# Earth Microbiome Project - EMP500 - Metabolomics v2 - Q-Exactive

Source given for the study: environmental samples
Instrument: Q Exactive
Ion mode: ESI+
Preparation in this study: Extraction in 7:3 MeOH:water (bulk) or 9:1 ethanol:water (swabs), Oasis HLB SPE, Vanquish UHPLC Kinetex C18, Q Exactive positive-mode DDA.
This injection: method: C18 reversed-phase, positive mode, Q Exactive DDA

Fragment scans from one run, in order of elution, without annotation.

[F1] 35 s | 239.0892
strong (>30%): 239.0886
medium (5-30%): 84.0807 221.0785 221.1285
weak (<5%): 70.0655 73.8839 169.0976 175.1233 181.0470 193.1337

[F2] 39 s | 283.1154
strong (>30%): 283.1143
medium (5-30%): 64.0581 70.0655 84.0806 110.0706 151.0394 180.1387
weak (<5%): 50.9721 51.9021 55.9182

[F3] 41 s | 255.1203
strong (>30%): 255.1186
medium (5-30%): 70.0654 84.0809 95.9737 97.9351 110.0710 120.9932 156.0767 195.0663 196.0686 230.8533

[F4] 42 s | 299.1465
strong (>30%): 299.1464
medium (5-30%): 79.0440 84.0807 122.0720 179.0576 288.8679
weak (<5%): 60.9449 137.0228

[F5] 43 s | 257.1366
strong (>30%): 257.1347
medium (5-30%): 57.0704 70.0656 77.9532 84.0809 98.0598 119.1020 129.1017 140.0683
weak (<5%): 63.0866 97.9790

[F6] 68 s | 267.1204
strong (>30%): 267.1203
medium (5-30%): 74.0603 197.0121
weak (<5%): 70.0656 166.0852 210.2066

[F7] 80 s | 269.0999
strong (>30%): 269.0995
medium (5-30%): 164.0700
weak (<5%): 52.0179 69.8911

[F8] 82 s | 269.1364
strong (>30%): 156.0765 269.1351
medium (5-30%): 56.9708 110.0717 169.1320

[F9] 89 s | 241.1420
strong (>30%): 241.1399
medium (5-30%): 68.9289 70.0656

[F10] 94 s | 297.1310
strong (>30%): 297.1313
medium (5-30%): 147.9696 177.0607 234.2591
weak (<5%): 127.1154

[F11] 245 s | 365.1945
strong (>30%): 365.1935
medium (5-30%): 99.0441 347.1840
weak (<5%): 81.0701 95.0491 95.0856 107.0854 119.0856 123.0802 135.0805 137.0962 149.0958 165.0909 167.0701 193.1222 195.1001 209.1148 249.1467

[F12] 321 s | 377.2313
strong (>30%): 377.2295
medium (5-30%): 81.0700 93.0699 95.0856 99.0439 107.0855 109.1014 119.0854 121.1012 123.0804 125.0960 127.1114 131.0855 145.1011 147.1170 149.0961 189.1273 359.2210

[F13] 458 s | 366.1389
strong (>30%): 366.1393
medium (5-30%): 83.0857 95.0855 268.3001
weak (<5%): 60.0557 67.0547 69.0701 81.0701 88.1118 93.0697 97.1014 107.0850 109.1008 135.1162 161.1332 225.9261

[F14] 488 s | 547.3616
strong (>30%): 547.3589
medium (5-30%): 63.0286 81.0701 105.0332 107.0855 125.0956 149.0596 211.0943 225.1792 245.8695 267.1181 280.0042 374.2398 417.7850 439.2606 468.4569
weak (<5%): 66.8951

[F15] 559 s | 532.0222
strong (>30%): 532.0212
medium (5-30%): 57.0343 92.9948 275.1250 416.4286

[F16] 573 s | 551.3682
strong (>30%): 551.3681
weak (<5%): 59.0495 68.8881 328.2944

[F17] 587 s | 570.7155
strong (>30%): 570.7162
medium (5-30%): 59.0496 165.8275 193.9054
weak (<5%): 125.1439

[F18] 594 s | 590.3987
strong (>30%): 590.3951
weak (<5%): 187.0069 233.9419

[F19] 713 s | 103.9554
strong (>30%): 62.9294
weak (<5%): 58.0655 60.0812 103.9556

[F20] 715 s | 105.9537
strong (>30%): 64.9276 97.0076
medium (5-30%): 78.9972 99.0032
weak (<5%): 60.9868 82.9377 96.0524 100.9989

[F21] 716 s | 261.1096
strong (>30%): 90.9765 261.1088
medium (5-30%): 76.9652 79.0312 82.0387 103.9090

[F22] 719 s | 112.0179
strong (>30%): 70.9421 88.9524 89.0019
medium (5-30%): 71.9405 98.0072 106.9629
weak (<5%): 53.9396 59.9307 71.9296 72.9374 79.9967 88.0042 89.9508 90.9477 97.0094 107.0125

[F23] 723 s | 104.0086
strong (>30%): 62.9294 97.0076
medium (5-30%): 78.9972 99.0032
weak (<5%): 58.0655 60.9869 95.0494

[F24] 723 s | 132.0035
strong (>30%): 62.9294 72.9374 88.0043 90.9032 90.9477 99.0032 113.9637 121.9661 122.0192
medium (5-30%): 73.0287 89.0020 97.0094 98.0072 108.9138 108.9583 115.9639
weak (<5%): 100.0242 126.9242

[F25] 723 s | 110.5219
strong (>30%): 87.0041
medium (5-30%): 77.9989 88.0042 90.9476 96.0093 97.0095
weak (<5%): 55.9348 68.9353 72.9373 108.9582

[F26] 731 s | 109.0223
strong (>30%): 67.9352
medium (5-30%): 85.9455 86.0064 87.0041
weak (<5%): 51.9405 67.0545 68.9353 68.9429 72.9374 77.0011 77.9988 90.9477 95.0116 96.0093 103.9559

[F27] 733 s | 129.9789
strong (>30%): 87.0041
medium (5-30%): 70.9421 86.0064 88.9525 96.0092 97.0076 106.9631 111.9684 113.9637 120.0239 125.9609 129.9790
weak (<5%): 71.9294 77.9989 78.9973 107.9504 118.9673 124.9738

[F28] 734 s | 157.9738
strong (>30%): 97.0076 106.9918 125.0025
medium (5-30%): 78.9972 112.1120 134.9722
weak (<5%): 55.9349 70.9424 72.9627 111.9684 115.9635 125.9608 130.0083 153.9563

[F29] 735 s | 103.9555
strong (>30%): 97.0076
medium (5-30%): 62.9294 78.9972 99.0032
weak (<5%): 58.0656 60.9869

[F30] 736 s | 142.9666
strong (>30%): 120.0236 142.9669
medium (5-30%): 72.9374 73.9378 79.0180 83.9299 88.0231 90.9477 97.0077 113.9638 114.9664 115.9639 118.9673 119.9508 119.9618 120.9652 131.9740 132.9763
